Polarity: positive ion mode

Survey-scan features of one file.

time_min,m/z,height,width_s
2.53,388.683,1.8e4,2
2.53,617.323,1.7e4,2
2.53,388.933,1.6e4,2
2.53,803.315,1.5e4,2
2.53,393.431,1.5e4,2
2.53,785.355,1.5e4,2
2.53,795.330,1.3e4,2
2.53,417.246,1.2e4,3
2.53,528.554,9.4e3,2
2.53,543.208,8.0e3,2
2.53,622.294,7.9e3,2
2.53,842.373,7.9e3,2
2.53,557.252,7.2e3,2
2.53,504.579,7.1e3,2
2.53,541.206,6.9e3,2
2.53,457.214,6.8e3,2
2.53,745.377,6.5e3,3
2.53,304.159,6.1e3,2
2.53,314.343,5.6e3,2
2.53,398.669,5.5e3,2
2.53,814.306,5.4e3,2
2.53,688.361,5.2e3,2
2.53,765.651,5.2e3,1
2.54,530.556,1.7e4,2
2.54,400.132,6.9e3,2
2.54,398.168,6.4e3,2
2.54,393.676,6.0e3,2
2.54,409.856,1.7e4,2
2.54,521.269,1.6e4,2
2.54,613.779,1.2e4,1
2.54,307.393,1.1e4,2
2.54,437.754,7.6e3,1
2.54,307.644,7.6e3,2
2.54,397.078,6.7e3,1
2.54,410.188,6.0e3,2
2.54,263.138,5.9e3,2
2.54,463.754,5.6e3,1
2.55,460.925,2.2e4,2
2.55,588.776,1.7e4,2
2.55,589.028,9.5e3,2
2.55,560.254,9.3e3,2
2.55,551.279,8.2e3,2
2.55,690.880,7.5e3,2
2.55,473.574,6.2e3,2
2.55,355.434,5.3e3,3
2.56,471.219,1.3e4,2
2.56,820.896,7.4e3,3
2.56,327.200,3.0e4,2
2.56,344.227,1.9e4,2
2.56,333.800,1.7e4,2
2.56,255.945,1.2e4,7
2.56,272.933,7.1e3,8
2.56,500.699,7.1e3,2
2.57,519.250,2.0e4,2
2.57,359.152,6.6e3,2
2.57,516.272,5.7e3,2
2.57,381.673,1.0e4,2
2.57,566.734,9.3e3,2
2.57,373.282,6.0e3,2
2.58,463.910,3.0e4,2
2.58,378.159,2.1e4,2
2.58,332.104,1.6e4,2
2.58,695.364,8.9e3,2
2.58,570.262,6.0e3,2
2.58,476.561,6.0e3,2
2.58,391.192,5.7e3,3
2.58,372.219,2.3e4,3
2.58,378.164,1.5e4,3
2.58,358.201,1.1e4,2
2.58,403.199,9.9e3,2
2.58,526.296,6.4e3,2
2.58,526.048,5.7e3,2
2.58,491.752,5.7e3,2
2.59,272.936,7.0e3,4
2.59,232.927,5.7e3,3
2.59,451.220,5.7e3,2
2.59,246.170,3.1e4,2
2.59,432.255,2.1e4,2
2.59,401.837,1.9e4,2
2.59,386.730,8.2e3,2
2.59,459.991,7.9e3,3
2.59,471.594,7.9e3,2
2.59,460.238,7.1e3,2
2.59,602.249,6.3e3,2
2.59,289.205,5.8e3,3
2.59,295.166,5.3e3,2
2.59,577.403,5.3e3,2
2.59,443.258,5.2e3,2
2.60,591.669,1.6e4,2
2.60,434.308,1.2e4,1
2.60,613.402,1.1e4,2
2.60,554.284,8.1e3,2
2.60,177.951,5.4e3,8
2.60,621.570,2.2e4,3
2.60,834.412,1.6e4,2
2.60,770.572,1.0e4,2
2.60,679.072,6.3e3,2
2.60,578.304,6.0e3,2
2.60,678.930,5.7e3,2
2.61,621.322,3.5e4,2
